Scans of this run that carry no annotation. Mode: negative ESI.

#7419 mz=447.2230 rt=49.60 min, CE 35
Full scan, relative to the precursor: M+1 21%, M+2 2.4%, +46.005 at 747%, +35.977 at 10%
161.0249/31
315.1595/100

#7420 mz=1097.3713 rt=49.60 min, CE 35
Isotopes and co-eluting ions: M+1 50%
533.3987/3
597.1677/10
873.6482/3
903.6029/9
921.4198/100
1053.6003/3
1079.4659/4

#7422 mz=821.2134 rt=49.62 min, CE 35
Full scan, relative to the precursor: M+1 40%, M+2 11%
777.2656/100
778.3566/14

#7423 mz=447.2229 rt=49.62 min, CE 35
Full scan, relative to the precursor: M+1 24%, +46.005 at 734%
148.8719/4
161.0194/34
233.0718/4
315.1306/100

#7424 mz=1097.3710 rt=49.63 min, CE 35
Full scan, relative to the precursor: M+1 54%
353.1955/6
453.1888/4
565.3778/7
803.1744/4
811.6749/4
825.2871/8
920.9691/43
921.5940/100
980.6954/5
987.7703/4
1078.6771/12
1079.5474/11

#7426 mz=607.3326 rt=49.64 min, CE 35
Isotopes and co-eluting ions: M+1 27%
269.0706/80
270.1049/60
271.0637/59
313.3214/5
444.3536/5
445.3571/5
473.3132/9
474.2018/14
475.3441/43
546.5222/11
547.3275/35
563.3441/5
565.1686/100
566.1895/6

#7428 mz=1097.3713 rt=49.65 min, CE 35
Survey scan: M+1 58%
551.6718/4
657.4858/15
672.2825/5
825.3271/9
827.2032/7
866.5304/13
869.6490/8
903.3309/6
921.5669/100
1053.5928/10
1063.3695/8
1065.6844/4
1078.6978/4
1079.5159/7

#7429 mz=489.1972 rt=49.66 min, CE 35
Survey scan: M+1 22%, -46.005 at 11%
284.0148/4
285.1125/100
401.2484/4
443.2450/72
470.9401/4
471.5647/5

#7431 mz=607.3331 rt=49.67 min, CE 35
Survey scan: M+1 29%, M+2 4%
269.0240/98
270.1074/80
271.0770/73
272.2128/6
313.1465/13
445.2222/7
473.1111/8
474.2410/13
475.2914/41
545.3042/6
546.2388/7
547.2563/59
564.2039/10
565.2608/100

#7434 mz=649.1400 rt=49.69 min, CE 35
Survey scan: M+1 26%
473.3592/7
587.4877/16
588.2833/80
589.3023/25
604.6280/5
605.2467/69
606.2735/100
607.3605/34
613.2827/3
630.3528/9
631.3759/17

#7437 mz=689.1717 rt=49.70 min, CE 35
529.4158/4
545.2380/10
563.2267/5
589.6459/17
590.3698/100
591.4663/9
617.3511/3
631.2993/5
646.1968/4
659.2433/5
672.3526/4
673.2128/6

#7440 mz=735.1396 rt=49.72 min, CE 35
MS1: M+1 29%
647.1932/100
690.9346/5

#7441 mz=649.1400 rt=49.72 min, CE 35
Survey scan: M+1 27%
473.3204/15
523.4127/4
559.4012/4
586.5002/5
587.4897/25
588.2755/92
589.3399/52
605.2563/57
606.2744/100
607.3474/62
613.3158/5
630.2980/14
631.3079/33

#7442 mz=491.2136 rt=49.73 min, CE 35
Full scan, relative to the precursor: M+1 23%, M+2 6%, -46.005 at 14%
285.1176/4
286.1823/3
287.1094/4
431.3409/3
444.6788/14
445.3794/100
473.4122/6

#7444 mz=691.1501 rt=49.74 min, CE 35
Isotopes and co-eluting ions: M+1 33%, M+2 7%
421.4922/4
471.4052/5
493.2681/12
515.3672/7
529.4245/13
545.2089/28
547.2332/5
563.1980/24
590.3782/50
591.3648/5
631.3824/8
647.1865/100
659.4081/16
661.4177/6

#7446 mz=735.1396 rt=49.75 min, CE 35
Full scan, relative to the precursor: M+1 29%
647.1755/100
691.1351/8

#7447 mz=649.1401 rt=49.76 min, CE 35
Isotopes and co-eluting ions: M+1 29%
472.4413/12
473.3832/27
571.3522/8
586.6893/9
587.3447/21
588.2518/87
589.3376/96
604.5681/8
605.4350/29
606.3073/80
607.3129/100
613.0865/10
630.3221/21
631.3749/41

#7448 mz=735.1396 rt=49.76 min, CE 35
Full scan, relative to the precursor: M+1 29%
647.2046/100
648.1992/27
691.0240/12
691.8204/4

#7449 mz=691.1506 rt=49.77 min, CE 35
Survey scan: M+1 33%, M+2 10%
269.1892/13
335.3894/7
337.3689/5
515.6063/19
545.1808/17
549.2823/5
557.5601/6
563.1965/16
589.5475/18
590.3926/20
605.0820/6
646.3491/16
647.3258/100
673.4413/12

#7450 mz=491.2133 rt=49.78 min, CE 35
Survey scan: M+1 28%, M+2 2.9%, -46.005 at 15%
175.0295/3
431.1610/7
445.2903/100
473.2397/6

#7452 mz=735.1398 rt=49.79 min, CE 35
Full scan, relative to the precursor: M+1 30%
647.2110/100
690.8929/10

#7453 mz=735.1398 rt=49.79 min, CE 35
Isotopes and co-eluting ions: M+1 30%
559.4408/3
563.2526/4
647.1962/100
648.3008/84
691.0538/23
691.9984/8
717.2585/5

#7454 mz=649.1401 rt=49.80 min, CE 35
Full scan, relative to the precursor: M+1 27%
455.5187/6
473.3160/100
474.4651/23
569.7662/7
587.3505/12
588.2877/9
589.4096/14
590.3473/31
605.4804/5
606.5052/11
607.4579/20
608.3336/35
631.3743/45
632.3860/12

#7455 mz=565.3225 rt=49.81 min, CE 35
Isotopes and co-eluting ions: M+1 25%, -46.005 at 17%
243.1921/4
269.0517/100
270.0973/99
271.0780/87
272.1112/8
293.1107/5
312.2741/5
337.0946/4
383.2170/4
403.4604/6
432.3397/11
433.1913/33
434.1893/6
445.1960/5

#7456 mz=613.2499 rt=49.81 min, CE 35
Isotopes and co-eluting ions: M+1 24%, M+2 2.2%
192.9740/5
219.1685/6
257.0771/9
275.1775/100
277.0480/7
337.1391/24
419.3784/4
437.3589/19
443.1959/54
457.3090/6
473.2525/5
553.2709/5
557.2895/14
595.3924/14

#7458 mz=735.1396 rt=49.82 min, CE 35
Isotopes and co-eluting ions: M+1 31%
545.2789/3
559.3051/3
563.3574/5
615.2075/5
647.2355/100
648.2160/90
691.0641/17
691.9870/15
705.4693/3
717.3349/6

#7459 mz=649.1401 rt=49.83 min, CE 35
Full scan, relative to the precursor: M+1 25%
455.4315/10
456.3661/8
473.4046/100
474.3186/34
587.4326/16
588.2885/17
589.1699/7
590.3353/48
606.3500/8
607.3257/24
608.3018/29
614.2371/14
631.3469/57
632.2294/27

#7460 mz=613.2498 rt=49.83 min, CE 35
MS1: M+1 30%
193.1877/4
257.1860/21
275.2826/100
277.0683/6
337.1443/27
355.1030/7
437.2756/19
443.1486/70
468.4117/5
510.4385/5
557.3491/10
567.2748/3
569.0815/4
595.2346/16

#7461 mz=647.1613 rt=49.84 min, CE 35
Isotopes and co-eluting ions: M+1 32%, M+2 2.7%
587.2701/69
605.2095/100
629.2596/6

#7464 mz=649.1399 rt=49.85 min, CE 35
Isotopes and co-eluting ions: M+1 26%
473.3888/100
474.3212/19
487.7162/6
488.6732/5
569.3161/6
571.2664/7
587.4789/14
589.5909/11
590.4113/19
607.3527/9
608.3095/21
613.3430/8
631.2576/42
632.3568/7

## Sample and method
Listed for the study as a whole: Petroselinum crispum, blank sample
Mass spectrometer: LTQ-FT (Thermo Fisher Scientific)
Sample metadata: organism: Petroselinum crispum; cultivar: Paramount; tissue: shoot
Title: LC-MS analysis of parsley
Repository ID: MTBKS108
